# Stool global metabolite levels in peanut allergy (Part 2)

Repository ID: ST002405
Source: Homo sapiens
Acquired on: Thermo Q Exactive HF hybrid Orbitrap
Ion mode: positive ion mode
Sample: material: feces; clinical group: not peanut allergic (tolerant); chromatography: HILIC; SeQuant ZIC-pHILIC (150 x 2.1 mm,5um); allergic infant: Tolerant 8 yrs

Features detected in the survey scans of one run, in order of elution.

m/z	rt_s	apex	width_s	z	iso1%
157.0890	622	2.3e5	16	-	-
216.0988	622	1.8e5	21	-	-
247.1859	622	1.7e5	18	-	-
262.1411	622	1.5e5	20	-	-
292.1043	622	1.5e5	20	-	-
200.0922	622	1.3e5	14	-	-
347.0963	623	5.9e5	66	-	-
100.0763	623	5.1e5	13	-	-
283.1386	623	2.5e5	19	-	-
214.0715	623	2.5e5	23	-	-
254.1248	623	2.2e5	11	-	-
290.1360	623	1.9e5	30	-	-
351.1275	623	1.8e5	16	-	-
290.1330	623	1.8e5	50	-	-
72.0816	625	4.0e5	44	-	-
102.0557	625	2.7e5	11	-	-
204.1236	625	1.9e5	15	-	-
214.0915	625	1.9e5	30	-	-
216.0971	625	1.6e5	10	-	-
132.0659	625	1.4e5	31	-	-
203.1034	625	1.3e5	22	-	-
248.1315	626	5.4e5	19	1	14
184.6187	626	4.2e5	12	-	-
365.1838	626	3.6e5	13	1	23
269.1121	626	3.0e5	13	-	-
283.1413	626	2.8e5	18	1	16
176.0496	626	2.0e5	20	-	-
229.1176	626	1.6e5	27	-	-
263.1979	626	1.5e5	31	-	-
146.9808	626	1.4e5	26	-	-
310.1115	628	1.7e5	15	-	-
201.0876	629	9.0e5	13	-	-
139.0184	629	3.0e5	24	-	-
310.1148	629	2.1e5	12	-	-
207.0982	629	1.8e5	11	-	-
301.1491	629	1.5e5	44	-	-
282.1433	629	1.4e5	13	-	-
177.0875	630	7.8e5	17	-	-
216.0870	630	5.2e5	19	1	9
365.1803	630	3.0e5	17	1	19
320.1469	630	2.0e5	20	-	-
259.0941	630	1.3e5	13	-	-
342.1671	632	6.5e5	17	1	16
208.1184	632	4.7e5	18	-	-
320.1435	632	2.4e5	20	-	-
164.0674	632	1.8e5	51	-	-
200.0924	632	1.6e5	8	-	-
282.1462	632	1.5e5	16	-	-
152.1287	632	1.4e5	28	-	-
171.1494	632	1.4e5	58	-	-
374.2420	632	1.3e5	20	-	-
287.1252	632	1.3e5	19	-	-
303.1566	632	1.3e5	18	-	-
210.0976	633	3.3e5	15	-	-
364.1499	633	2.1e5	21	-	-
303.1535	633	1.7e5	16	-	-
177.5982	633	1.7e5	12	-	-
299.1585	633	1.4e5	18	-	-
74.0972	633	1.3e5	55	-	-
248.1135	634	6.9e5	19	-	-
141.0663	634	1.6e5	11	-	-
114.0919	636	8.3e5	50	-	-
346.1990	636	2.1e5	18	1	18
236.1135	637	7.7e5	18	-	-
342.1646	637	5.7e5	22	1	15
261.1630	637	4.5e5	15	1	15
216.0874	637	3.2e5	11	-	-
241.1285	637	3.2e5	22	-	-
346.1955	637	2.2e5	16	-	-
105.0747	637	2.1e5	11	-	-
364.1459	637	2.0e5	23	-	-
299.1617	637	1.4e5	16	-	-
301.1522	637	1.4e5	38	-	-
171.0657	637	1.3e5	30	-	-
230.1033	637	1.3e5	9	-	-
342.1407	638	7.9e5	14	-	-
178.1077	638	5.3e5	24	-	-
298.1860	638	4.0e5	16	1	16
298.1886	638	3.7e5	16	1	17
150.0589	638	2.9e5	21	-	-
248.1231	638	1.9e5	19	-	-
303.2042	638	1.9e5	21	-	-
258.1350	638	1.5e5	26	-	-
333.2112	638	1.4e5	19	-	-
284.1227	638	1.4e5	19	-	-
270.0976	640	6.3e5	11	1	10
178.0714	640	4.8e5	22	-	-
213.0989	640	4.2e5	16	-	-
218.1142	640	3.0e5	13	-	-
231.0986	640	2.4e5	72	-	-
240.1560	640	1.6e5	7	-	-
303.2011	640	1.4e5	23	-	-
173.0926	641	8.5e5	11	1	6
277.1404	641	6.9e5	16	1	11
174.0879	641	4.9e5	14	-	-
188.0670	641	3.3e5	12	-	-
195.0764	641	2.8e5	13	-	-
240.0191	641	2.7e5	9	-	-
164.0672	641	1.8e5	37	-	-
228.0969	641	1.7e5	18	-	-
222.1346	641	1.5e5	13	-	-
234.0778	641	1.4e5	30	-	-
202.1077	642	5.0e5	19	1	13
222.0979	642	4.2e5	20	-	-
270.1801	642	4.1e5	18	1	17
184.0722	642	3.9e5	11	-	-
228.0988	642	2.9e5	14	-	-
195.0771	642	2.4e5	12	-	-
129.0663	642	2.3e5	16	-	-
241.1304	642	2.1e5	25	-	-
186.0764	642	2.0e5	13	-	-
222.1333	642	1.7e5	15	-	-
403.2278	642	1.5e5	16	-	-
202.1189	642	1.4e5	16	-	-
250.1279	644	7.6e5	20	1	8
86.0971	644	7.3e5	40	-	-
135.1020	644	7.2e5	48	-	-
277.1384	644	7.1e5	16	1	10
162.1128	644	6.8e5	24	-	-
270.1820	644	5.8e5	17	1	12
253.1179	644	5.6e5	17	-	-
220.1187	644	3.5e5	18	-	-
195.1130	644	3.4e5	12	-	-
203.0528	644	3.4e5	20	-	-
274.1884	644	3.4e5	21	-	-
252.1088	644	3.2e5	26	-	-
233.1499	644	3.1e5	11	-	-
147.0769	644	2.4e5	11	-	-
238.1288	644	2.1e5	16	-	-
152.1286	644	1.9e5	15	-	-
187.1082	644	1.7e5	23	-	-
234.0772	644	1.6e5	31	-	-
276.1427	644	1.5e5	15	-	-
284.1252	644	1.4e5	15	-	-
305.0822	644	1.3e5	17	-	-
258.1323	644	1.3e5	25	-	-
175.0719	645	2.4e5	9	-	-
263.1615	645	1.8e5	14	-	-
120.0896	646	3.5e5	5	-	-
195.1136	646	2.4e5	20	-	-
258.1101	646	2.0e5	16	-	-
250.1292	648	8.3e5	13	1	11
233.1134	648	5.6e5	19	-	-
144.9826	648	3.3e5	46	-	-
338.1805	648	2.6e5	22	-	-
338.1835	648	2.4e5	22	-	-
184.0609	648	2.3e5	23	-	-
238.1296	648	1.8e5	9	-	-
166.0539	648	1.7e5	16	-	-
282.1574	648	1.4e5	14	-	-
128.0710	648	1.3e5	34	-	-
208.0808	648	1.3e5	12	-	-
147.0849	648	1.3e5	15	-	-
244.1299	649	5.2e5	16	1	13
253.1191	649	5.0e5	9	-	-
246.1094	649	3.7e5	26	-	-
198.0977	649	3.6e5	38	-	-
202.1080	649	3.6e5	11	-	-
252.1065	649	2.8e5	35	-	-
182.0818	649	2.0e5	13	-	-
348.1417	649	1.5e5	19	-	-
100.0764	649	1.5e5	9	-	-
180.0869	650	4.1e5	29	-	-
175.0719	650	2.2e5	10	-	-
286.1408	650	2.0e5	14	-	-
263.1588	650	1.6e5	21	-	-
232.1190	650	1.4e5	17	-	-
360.2261	650	1.3e5	17	-	-
233.1143	652	5.1e5	12	-	-
244.1281	652	4.5e5	17	1	15
214.1195	652	2.3e5	19	-	-
84.0450	652	2.1e5	16	-	-
173.0928	652	2.0e5	12	-	-
264.1090	652	1.9e5	29	-	-
120.1140	652	1.7e5	16	-	-
305.1720	652	1.6e5	20	-	-
142.0479	652	1.5e5	9	-	-
164.0297	652	1.5e5	19	-	-
214.0916	652	1.4e5	87	-	-
360.0679	652	1.4e5	17	-	-
102.0367	652	1.3e5	10	-	-
321.1272	652	1.3e5	9	-	-
194.1030	652	1.3e5	13	-	-
263.1226	654	6.2e5	15	1	14
156.0409	654	4.3e5	13	-	-
310.1775	654	2.1e5	15	-	-
232.0826	654	2.0e5	26	-	-
360.2219	654	2.0e5	13	-	-
211.0721	654	1.7e5	18	-	-
348.1457	654	1.3e5	15	-	-
185.1654	654	1.3e5	19	-	-
246.1821	655	7.4e5	12	-	-
146.1181	655	7.2e5	8	-	-
375.2216	655	4.3e5	15	1	21
375.2256	655	4.1e5	12	1	21
103.1236	655	3.9e5	58	-	-
203.1398	655	3.3e5	10	-	-
119.7537	655	3.0e5	14	3	21
141.0664	655	3.0e5	21	-	-
184.0612	655	2.8e5	12	-	-
123.0407	655	2.8e5	15	-	-
223.1069	655	2.7e5	15	-	-
310.1743	655	2.4e5	16	-	-
232.0805	655	2.3e5	18	-	-
86.0607	655	2.3e5	19	-	-
264.1065	655	2.1e5	26	-	-
238.0720	655	2.1e5	16	-	-
214.1176	655	1.9e5	17	-	-
189.1239	655	1.8e5	13	-	-
205.0896	655	1.5e5	18	-	-
260.0752	655	1.5e5	15	-	-
178.1076	655	1.4e5	21	-	-
133.1057	655	1.3e5	39	-	-
192.0661	655	1.3e5	15	-	-
263.1246	657	6.1e5	16	1	15
121.0631	657	6.0e5	13	-	-
156.1116	657	5.6e5	6	-	-
219.1349	657	2.6e5	9	-	-
120.1132	657	2.1e5	8	-	-
192.0874	657	2.1e5	18	-	-
286.1382	657	1.6e5	22	-	-
107.0660	657	1.5e5	15	-	-
274.1125	657	1.4e5	8	-	-
304.1516	657	1.3e5	15	-	-
97.9919	657	1.3e5	17	-	-
157.0742	658	7.4e5	16	1	5
227.0734	658	2.3e5	15	-	-
209.0929	658	2.1e5	15	-	-
311.1253	658	1.8e5	15	-	-
282.1165	658	1.8e5	16	-	-
144.0657	658	1.7e5	9	-	-
234.0985	658	1.7e5	19	-	-
189.1239	658	1.6e5	8	-	-
238.0699	658	1.5e5	19	-	-
168.0657	658	1.4e5	8	-	-
300.1273	658	1.4e5	48	-	-
125.0715	658	1.4e5	12	-	-
111.0556	658	1.3e5	8	-	-
361.2059	658	1.3e5	13	-	-
118.0797	660	4.6e5	13	-	-
249.1456	660	4.3e5	14	1	12
131.0455	660	3.1e5	7	-	-
231.0964	660	3.0e5	16	-	-
171.1129	660	2.9e5	15	-	-
174.0511	660	2.8e5	7	-	-
229.0829	660	2.3e5	10	-	-
168.1020	660	2.2e5	24	-	-
209.0915	660	2.2e5	11	-	-
163.1331	660	1.9e5	19	-	-
282.1197	660	1.6e5	16	-	-
152.1285	660	1.6e5	27	-	-
188.1159	660	1.5e5	8	-	-
187.0705	660	1.4e5	11	-	-
155.6143	660	1.3e5	19	-	-
156.1125	661	6.3e5	10	-	-
249.1432	661	5.2e5	13	1	10
223.1086	661	3.2e5	8	-	-
186.0766	661	3.1e5	19	-	-
164.0852	661	3.0e5	15	-	-
139.0182	661	2.7e5	13	-	-
172.0607	661	2.0e5	19	-	-
133.0612	661	1.9e5	7	-	-
229.0808	661	1.9e5	13	-	-
248.1140	661	1.9e5	29	-	-
276.1901	661	1.7e5	10	-	-
88.0764	661	1.5e5	30	-	-
141.0662	661	1.5e5	8	-	-
271.1300	661	1.5e5	7	-	-
149.0238	661	1.5e5	11	-	-
168.1025	661	1.5e5	27	-	-
304.1491	661	1.4e5	11	-	-
128.0711	661	1.3e5	16	-	-
90.0709	663	6.3e5	6	-	-
285.1429	663	3.6e5	14	1	26
198.0769	663	3.3e5	10	-	-
285.1457	663	3.1e5	22	1	30
192.1226	663	2.4e5	4	-	-
311.1221	663	2.0e5	11	-	-
214.0719	663	1.8e5	22	-	-
196.0608	663	1.8e5	10	-	-
144.0662	663	1.6e5	7	-	-
213.0583	663	1.5e5	18	-	-
89.1079	663	1.4e5	31	-	-
90.0399	664	8.6e5	5	-	-
156.0419	664	6.2e5	13	-	-
213.0604	664	2.0e5	17	-	-
271.1273	664	1.6e5	23	-	-
164.0673	664	1.5e5	7	-	-
180.1229	664	1.3e5	11	-	-
132.0771	665	5.0e5	14	-	-
258.1087	665	2.8e5	11	-	-
144.9826	665	2.5e5	18	-	-
95.0610	665	1.7e5	13	-	-
274.1746	665	1.5e5	19	-	-
204.0988	665	1.3e5	14	-	-
394.1474	667	1.9e5	22	1	40
91.0526	668	5.8e5	7	-	-
175.1080	668	2.3e5	17	-	-
180.0871	668	2.2e5	21	-	-
133.0613	668	2.2e5	14	-	-
308.1516	668	1.9e5	18	-	-
161.0924	669	4.3e5	9	-	-
270.1573	669	2.5e5	17	1	14
270.1542	669	2.0e5	18	1	17
180.1238	669	1.5e5	19	-	-
130.0868	669	1.3e5	9	-	-
192.1235	671	6.2e5	18	-	-
276.1452	671	3.0e5	27	-	-
90.0865	671	2.7e5	15	-	-
414.1578	671	2.1e5	15	-	-
90.0658	671	1.9e5	17	-	-
90.0458	671	1.8e5	21	-	-
90.0447	671	1.6e5	7	-	-
90.0441	671	1.5e5	10	-	-
203.0517	672	3.8e5	11	-	-
233.0618	672	1.7e5	13	-	-
233.0643	672	1.6e5	17	-	-
89.8535	672	1.5e5	11	-	-
302.1726	672	1.3e5	6	-	-
134.0816	674	4.6e5	9	-	-
276.1426	674	3.4e5	22	1	10
218.1032	674	1.9e5	15	-	-
414.1628	674	1.5e5	17	-	-
261.1433	675	4.9e5	14	1	17
259.1387	675	4.9e5	14	1	10
218.1336	675	3.2e5	17	-	-
229.1306	675	2.5e5	14	-	-
317.1916	675	1.9e5	22	-	-
317.1943	675	1.8e5	18	-	-
300.1537	675	1.4e5	23	-	-
131.0820	677	5.5e5	24	-	-
190.1079	677	4.4e5	13	-	-
261.1454	677	4.2e5	18	1	20
178.1078	677	3.3e5	14	-	-
89.8527	677	2.3e5	15	-	-
229.1284	677	2.0e5	27	-	-
233.1232	677	1.4e5	12	-	-
259.1411	678	3.7e5	14	-	-
169.0977	678	2.9e5	18	-	-
365.1072	678	2.0e5	44	-	-
224.0542	678	1.9e5	14	-	-
240.1411	678	1.8e5	16	-	-
432.1722	678	1.4e5	10	-	-
218.1145	678	1.3e5	17	-	-
269.1506	679	3.1e5	25	-	-
241.0829	679	2.3e5	24	-	-
224.0563	679	2.3e5	13	-	-
90.0248	679	2.2e5	13	-	-
90.0645	679	1.9e5	10	-	-
123.0409	679	1.5e5	6	-	-
125.0714	679	1.4e5	31	-	-
203.0531	681	5.8e5	28	-	-
88.0400	681	4.3e5	13	-	-
203.1030	681	3.3e5	10	1	20
140.0346	681	2.7e5	13	-	-
347.0961	681	2.5e5	6	-	-
241.0806	681	2.0e5	21	-	-
252.1064	681	1.9e5	26	-	-
160.1337	681	1.8e5	11	-	-
88.0763	681	1.3e5	23	-	-
291.1533	682	4.2e5	16	1	25
269.1483	682	3.3e5	15	-	-
258.1571	682	1.8e5	17	-	-
360.1479	682	1.7e5	23	-	-
291.1561	684	4.2e5	16	1	24
255.0962	684	3.8e5	18	-	-
164.0924	684	3.5e5	15	-	-
121.0695	684	2.1e5	13	-	-
194.1025	684	1.6e5	15	-	-
89.1079	684	1.5e5	15	-	-
135.1016	685	5.7e5	8	-	-
132.0660	685	5.6e5	21	-	-
164.0919	685	4.1e5	17	-	-
255.0985	685	3.6e5	15	-	-
203.1034	685	3.1e5	10	1	21
252.1088	685	2.0e5	24	-	-
192.0873	685	1.6e5	9	-	-
280.1206	685	1.4e5	12	-	-
126.0224	685	1.4e5	10	-	-
218.1125	685	1.4e5	18	-	-
101.0715	685	1.4e5	7	-	-
144.0660	685	1.3e5	14	-	-
195.0879	686	4.7e5	14	-	-
266.1220	686	3.8e5	31	-	-
150.0764	686	3.5e5	18	-	-
220.0807	686	3.1e5	15	-	-
213.0974	686	2.7e5	12	-	-
146.0818	686	2.6e5	8	-	-
256.0800	686	1.7e5	15	-	-
169.0974	688	3.7e5	24	-	-
220.0824	688	3.0e5	17	-	-
190.0234	688	2.4e5	13	-	-
214.0718	688	1.7e5	17	-	-
147.0958	688	1.6e5	12	-	-
184.0612	688	1.4e5	14	-	-
146.1179	688	1.3e5	13	-	-
114.0918	689	6.9e5	20	-	-
182.0452	689	5.5e5	12	-	-
189.0762	689	4.0e5	9	-	-
213.0988	689	3.8e5	14	-	-
